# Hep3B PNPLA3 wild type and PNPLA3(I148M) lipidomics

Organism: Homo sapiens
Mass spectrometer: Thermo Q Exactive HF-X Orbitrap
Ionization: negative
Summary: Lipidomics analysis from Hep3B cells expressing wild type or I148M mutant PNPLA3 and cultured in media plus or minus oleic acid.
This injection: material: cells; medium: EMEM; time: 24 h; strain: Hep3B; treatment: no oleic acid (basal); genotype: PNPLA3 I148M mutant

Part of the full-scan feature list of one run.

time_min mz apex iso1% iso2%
20.29 227.9665 4.2e4 - -
20.29 322.8931 3.7e4 - -
20.31 446.9056 2.2e5 - -
20.31 248.8924 1.1e5 - -
20.31 248.9842 8.4e4 - -
20.31 300.9020 4.7e4 - -
20.31 436.8768 4.6e4 - -
20.31 232.9142 3.8e4 - -
20.32 333.9380 7.8e4 - -
20.32 248.9888 5.9e4 - -
20.32 650.8682 5.0e4 - -
20.34 436.9490 1.0e5 - -
20.34 1432.0258 8.6e4 - -
20.34 1458.0367 6.9e4 - -
20.34 505.9398 3.9e4 - -
20.35 656.8851 1.7e5 - -
20.35 588.8975 1.7e5 - -
20.35 442.8940 1.1e5 - -
20.35 369.9649 6.4e4 - -
20.35 719.5862 4.9e4 55 -
20.35 503.9354 3.9e4 - -
20.37 813.5980 1.9e5 63 23
20.37 798.6057 5.6e4 - -
20.37 763.6047 4.8e4 - -
20.37 230.9860 3.5e4 - -
20.38 555.4985 2.9e5 - -
20.38 622.6226 7.8e4 - -
20.38 1433.0292 7.0e4 54 -
20.38 859.5874 5.0e4 - -
20.38 770.9608 4.0e4 - -
20.38 364.8787 3.7e4 - -
20.40 274.9766 2.1e5 - -
20.40 735.5817 1.6e5 - -
20.40 793.6291 9.4e4 41 -
20.40 510.8812 8.8e4 - -
20.40 578.8688 6.3e4 - -
20.40 672.8596 5.0e4 - -
20.40 297.0589 4.7e4 - -
20.40 674.9347 4.6e4 - -
20.40 724.8729 4.4e4 - -
20.40 457.0777 4.3e4 - -
20.40 668.6270 4.0e4 - -
20.40 692.8562 3.8e4 - -
20.41 797.6028 9.1e4 - -
20.41 352.9879 5.2e4 - -
20.41 444.8911 4.9e4 - -
20.41 554.9334 3.7e4 - -
20.43 624.8683 5.3e4 - -
20.43 546.9268 3.8e4 - -
20.44 572.8531 4.1e4 - -
20.44 646.8564 3.9e4 - -
20.46 536.8840 1.9e5 - -
20.46 556.8806 6.7e4 - -
20.46 401.9253 6.6e4 - -
20.46 273.9803 5.6e4 - -
20.46 368.8895 5.0e4 - -
20.46 443.0620 4.9e4 - -
20.46 498.9170 4.1e4 - -
20.46 526.8549 4.0e4 - -
20.47 470.9721 1.3e5 - -
20.47 522.9144 6.6e4 - -
20.47 695.6546 6.1e4 - -
20.47 714.6234 4.1e4 - -
20.47 540.9052 3.6e4 - -
20.49 635.6349 1.1e5 - -
20.49 248.9692 1.0e5 28 -
20.49 248.9843 7.8e4 - -
20.49 504.8654 4.6e4 - -
20.49 322.8931 3.8e4 - -
20.50 248.9757 1.2e5 - -
20.50 249.0368 9.0e4 - -
20.50 241.9960 6.8e4 - -
20.50 367.9606 5.7e4 - -
20.50 469.9131 5.0e4 - -
20.52 306.9190 1.8e5 - -
20.52 374.9066 1.4e5 - -
20.52 468.8964 1.2e5 - -
20.52 410.9513 5.5e4 - -
20.52 420.9052 3.8e4 - -
20.52 688.9573 3.6e4 - -
20.53 504.9364 3.2e5 10 -
20.53 860.5904 4.1e4 - -
20.53 625.5766 4.0e4 - -
20.55 621.6193 1.4e5 - -
20.55 214.4711 8.6e4 - -
20.56 639.5931 1.2e5 - -
20.56 606.9475 7.2e4 - -
20.56 715.6131 6.6e4 59 -
20.56 770.9607 4.1e4 - -
20.58 572.9243 5.6e4 - -
20.58 460.9434 4.6e4 - -
20.58 640.9117 4.2e4 - -
20.58 486.4226 3.6e4 - -
20.59 538.9596 1.1e5 - -
20.59 737.5811 5.8e4 - -
20.59 330.0361 4.6e4 - -
20.59 392.9560 4.3e4 - -
20.59 979.7975 4.3e4 94 -
20.59 512.8785 3.6e4 - -
20.61 604.8718 6.5e4 - -
20.61 530.8675 4.6e4 - -
20.61 930.8490 3.9e4 49 -
20.61 298.8873 3.5e4 - -
20.62 402.9846 1.7e5 15 -
20.62 713.6201 7.8e4 - -
20.62 532.9424 5.6e4 - -
20.62 376.9037 5.4e4 - -
20.62 958.8781 3.7e4 - -
20.62 1012.8750 3.7e4 - -
20.64 394.8921 4.7e4 - -
20.64 440.8893 3.7e4 - -
20.65 218.8776 7.0e4 - -
20.65 636.6383 5.8e4 - -
20.65 297.2433 4.3e4 - -
20.65 387.1023 4.2e4 - -
20.67 953.7820 1.0e5 50 -
20.67 248.9690 9.7e4 - -
20.68 248.9889 6.7e4 - -
20.68 228.9634 4.0e4 - -
20.68 288.9365 3.6e4 - -
20.70 929.7812 1.9e5 59 25
20.70 927.7655 7.8e4 67 -
20.70 251.0921 3.8e4 - -
20.70 210.9986 3.6e4 - -
20.71 336.9416 9.6e4 - -
20.73 225.0072 7.7e4 - -
20.73 429.1507 6.1e4 - -
20.73 215.0046 5.4e4 - -
20.74 226.9656 2.3e5 - -
20.74 404.9292 8.1e4 - -
20.74 211.0972 6.7e4 - -
20.74 210.9687 3.5e4 - -
20.76 851.7347 8.6e4 - -
20.76 330.9933 4.2e4 - -
20.77 249.0304 2.2e5 - -
20.77 356.1440 4.2e4 - -
20.77 250.1165 3.7e4 - -
20.79 250.1088 1.2e5 - -
20.79 248.9797 1.1e5 - -
20.79 247.8195 1.1e5 - -
20.79 371.0447 3.7e4 - -
20.79 328.9802 3.7e4 - -
20.80 248.8874 2.3e5 - -
20.80 248.9751 2.1e5 - -
20.80 248.9360 9.1e4 - -
20.80 248.9933 6.2e4 - -
20.80 265.9506 5.3e4 - -
20.82 333.9380 1.0e5 - -
20.82 214.4722 8.2e4 - -
20.82 541.4831 8.1e4 - -
20.82 430.9282 5.7e4 - -
20.82 436.8769 5.3e4 - -
20.82 248.7129 4.5e4 - -
20.82 506.9816 4.2e4 - -
20.82 733.7445 3.6e4 - -
20.82 621.4746 3.5e4 - -
20.83 538.9595 1.1e5 - -
20.83 510.8812 9.4e4 - -
20.83 401.9254 5.9e4 - -
20.83 369.9648 5.6e4 - -
20.83 532.9428 5.0e4 - -
20.83 368.8894 4.9e4 - -
20.83 498.9165 3.8e4 - -
20.83 390.8810 3.6e4 - -
20.85 249.0283 1.3e5 - -
20.86 503.9356 4.3e4 - -
20.88 657.4745 3.6e4 - -
20.89 249.0335 1.7e5 - -
20.89 514.8931 1.3e5 - -
20.89 672.8595 6.5e4 - -
20.89 376.9036 5.3e4 - -
20.89 392.9560 4.9e4 - -
20.89 540.9049 4.1e4 - -
20.89 358.9332 3.9e4 - -
20.91 588.8977 1.8e5 - -
20.91 296.8924 6.9e4 - -
20.91 624.8682 5.1e4 - -
20.91 464.9548 5.0e4 - -
20.91 444.8911 4.3e4 - -
20.92 606.9472 7.3e4 - -
20.92 410.9514 6.9e4 - -
20.92 453.9260 4.7e4 - -
20.92 608.8928 4.1e4 - -
20.94 597.5465 5.1e4 - -
20.94 471.4041 4.8e4 - -
20.94 668.6266 4.7e4 - -
20.94 443.0619 4.5e4 - -
20.94 322.8930 3.6e4 - -
20.95 248.8875 1.7e5 - -
20.95 386.9398 6.9e4 - -
20.95 556.8805 6.4e4 - -
20.95 387.0110 3.8e4 - -
20.97 446.9058 1.7e5 - -
20.97 442.8939 1.3e5 - -
20.97 761.6047 4.7e4 - -
20.97 504.8652 4.0e4 - -
20.97 364.8788 4.0e4 - -
20.97 394.8918 4.0e4 - -
20.98 536.8839 1.8e5 - -
20.98 249.0294 1.4e5 - -
20.98 522.9144 7.8e4 - -
20.98 234.9293 7.6e4 - -
20.98 367.9606 7.2e4 - -
20.98 488.8935 4.1e4 - -
20.98 330.0360 4.0e4 - -
20.98 486.4230 3.9e4 - -
20.98 520.8867 3.6e4 - -
20.99 248.9360 7.3e4 - -
20.99 582.8805 7.3e4 - -
20.99 352.9879 5.7e4 - -
21.01 762.6017 1.0e5 - -
21.01 604.8721 6.6e4 - -
21.01 650.8688 5.1e4 - -
21.02 249.0364 1.0e5 - -
21.02 715.6136 6.5e4 - -
21.02 723.6863 4.0e4 - -
21.02 546.9264 3.6e4 - -
21.02 526.8548 3.6e4 - -
21.04 814.6013 1.4e5 34 -
21.04 667.6238 8.3e4 - -
21.04 958.8816 7.7e4 58 -
21.04 578.8689 6.9e4 - -
21.04 273.9804 6.0e4 - -
21.04 640.9114 4.0e4 - -
21.04 512.8784 4.0e4 - -
21.04 457.0778 3.9e4 - -
21.04 299.9798 3.7e4 - -
21.06 797.6026 1.4e5 57 -
21.06 793.6294 1.1e5 42 -
21.06 737.5804 8.7e4 49 -
21.06 719.5864 6.5e4 43 -
21.06 763.6049 6.0e4 - -
21.06 640.5952 5.4e4 - -
21.06 742.9228 4.4e4 - -
21.07 859.5868 6.3e4 71 -
21.07 724.8730 5.4e4 - -
21.08 813.5979 2.5e5 - -
21.08 656.8853 1.9e5 - -
21.08 674.9347 5.7e4 - -
21.08 646.8564 4.7e4 - -
21.08 537.9013 4.3e4 - -
21.08 792.8598 3.7e4 - -
21.10 735.5816 1.7e5 51 -
21.10 611.5621 1.7e5 - -
21.10 572.9246 7.0e4 - -
21.10 528.9310 4.1e4 - -
21.11 932.8641 7.3e4 - -
21.11 469.9130 6.2e4 - -
21.11 460.9435 4.4e4 - -
21.11 412.3877 3.9e4 - -
21.13 499.4356 2.7e5 42 -
21.13 274.9767 1.9e5 - -
21.13 285.0316 4.0e4 - -
21.13 372.9021 3.6e4 - -
21.14 300.9751 1.9e5 - -
21.14 286.0269 1.8e5 - -
21.14 400.9093 1.8e5 - -
21.14 248.9798 9.6e4 - -
21.14 214.4680 7.4e4 - -
21.14 250.1161 4.4e4 - -
21.14 696.6586 4.3e4 - -
21.14 249.2044 4.0e4 - -
21.14 462.8797 4.0e4 - -
21.14 482.3358 3.9e4 - -
21.14 300.9020 3.7e4 - -
21.14 311.2230 3.6e4 - -
21.16 249.0324 2.4e5 - -
21.16 248.9752 2.1e5 - -
21.16 248.7140 4.9e4 - -
21.16 298.9574 4.4e4 - -
21.16 330.9934 4.0e4 - -
21.16 328.9804 3.7e4 - -
21.16 318.9521 3.5e4 - -
21.17 931.7981 1.9e5 63 29
21.17 248.9846 9.6e4 - -
21.19 267.0100 1.9e5 - -
21.19 248.8915 1.7e5 - -
21.20 905.7821 2.8e5 72 23
21.20 359.0709 8.1e4 - -
21.22 362.9414 1.1e5 - -
21.22 429.1508 6.3e4 - -
21.22 225.0073 4.6e4 - -
21.22 356.1441 4.6e4 - -
21.23 248.9317 7.8e4 - -
21.23 460.1186 4.0e4 - -
21.23 215.0047 3.9e4 - -
21.23 210.9987 3.7e4 - -
21.23 300.0965 3.6e4 - -
21.25 879.7664 1.3e5 62 -
21.25 265.9375 3.9e4 - -
21.26 373.0499 4.0e4 - -
21.26 402.8846 3.9e4 - -
21.27 387.1025 4.2e4 - -
21.27 615.5027 4.1e4 - -
21.27 322.8932 3.7e4 - -
21.29 514.8931 1.2e5 - -
21.29 308.9162 8.1e4 - -
21.31 392.9563 4.8e4 - -
21.31 650.8696 4.3e4 - -
21.32 588.8979 2.1e5 - -
21.32 582.8806 7.3e4 - -
21.32 604.8717 7.2e4 - -
21.32 556.8810 4.8e4 - -
21.34 606.9477 9.4e4 - -
21.34 624.8684 4.2e4 - -
21.34 742.9226 3.9e4 - -
21.34 600.9305 3.6e4 - -
21.35 578.8691 7.6e4 - -
21.35 566.9027 3.5e4 - -
21.36 214.4719 6.8e4 - -
21.36 715.6134 6.4e4 - -
21.36 674.9348 6.4e4 - -
21.36 672.8600 5.9e4 - -
21.36 469.9133 5.7e4 - -
21.36 462.3229 5.1e4 - -
21.36 740.8482 4.2e4 - -
21.36 738.5829 4.1e4 - -
21.36 792.8601 3.9e4 - -
21.36 503.9358 3.8e4 - -
21.36 295.9522 3.5e4 - -
21.38 735.5822 2.0e5 - -
21.38 526.8549 3.8e4 - -
21.39 203.9406 4.3e4 - -
21.41 504.9366 2.7e5 11 -
21.41 724.8730 5.5e4 - -
21.41 640.9119 4.6e4 - -
21.42 813.5983 3.1e5 56 16
21.42 521.9133 2.3e5 - -
21.42 797.6029 1.7e5 51 17
21.42 859.5883 9.1e4 56 -
21.42 719.5863 8.3e4 - -
21.42 769.5716 4.4e4 - -
21.42 546.9263 4.1e4 - -
21.42 716.6168 3.8e4 - -
21.44 352.9880 3.9e4 - -
21.46 762.6017 1.1e5 46 -
21.46 793.6294 1.1e5 38 -
21.46 736.5855 9.9e4 - -
21.46 273.9805 5.6e4 - -
21.46 714.8445 3.8e4 - -
21.47 294.9504 2.1e5 - -
21.47 737.5810 8.3e4 - -
21.47 326.1876 4.6e4 - -
21.47 486.4232 4.0e4 - -
21.48 646.8566 5.6e4 - -
21.50 739.7187 4.9e4 - -
21.50 312.1721 4.3e4 - -
21.51 509.4939 3.1e5 39 -
21.51 439.4157 3.0e5 - -
21.51 485.0001 2.2e5 18 37
21.51 677.6822 2.1e5 48 -
21.51 663.6664 1.8e5 52 -
21.51 397.3686 1.8e5 - -
21.51 241.9961 1.6e5 - -
21.51 621.6195 1.6e5 36 -
21.51 649.6507 1.3e5 55 -
21.51 579.5724 1.3e5 50 -
21.51 607.6037 1.2e5 - -
21.51 454.4350 1.1e5 - -
21.51 1011.8718 9.6e4 - -
21.51 719.7282 8.8e4 60 -
21.51 242.9947 7.1e4 - -
21.51 531.4086 6.7e4 36 -
21.51 747.7603 6.5e4 64 -
21.51 775.7917 6.1e4 - -
21.51 582.5311 5.1e4 - -
21.51 789.8071 4.8e4 52 -
21.51 469.4265 4.6e4 - -
21.51 465.4311 4.4e4 - -
21.51 575.4346 4.1e4 - -
21.51 679.6608 3.8e4 - -
21.51 203.9285 3.6e4 - -
21.51 484.4458 3.5e4 - -
21.53 705.7131 1.6e5 - -
21.53 691.6975 1.4e5 65 19
21.53 496.4822 9.5e4 - -
21.53 733.7452 9.0e4 - -
21.53 498.1533 8.3e4 - -
21.53 566.5601 8.2e4 - -
21.53 552.5445 7.4e4 - -
21.53 224.8799 7.2e4 - -
21.53 986.8483 7.0e4 - -
21.53 773.6410 6.2e4 48 -
21.53 587.4718 6.2e4 - -
21.53 707.6922 5.0e4 - -
21.53 767.7508 4.3e4 79 -
21.53 553.5024 4.3e4 - -
21.53 758.6506 3.7e4 - -
21.53 711.6877 3.6e4 - -
21.53 285.2071 3.6e4 - -
21.53 595.5687 3.5e4 - -
21.55 959.8289 1.9e5 - -
21.55 248.9759 1.1e5 - -
21.55 732.6255 3.8e4 - -
21.56 376.9037 6.5e4 - -
21.56 280.8984 4.8e4 - -
21.56 364.8788 3.6e4 - -
21.59 522.9147 8.4e4 - -
21.59 214.4676 8.1e4 - -
21.59 352.9879 5.3e4 - -
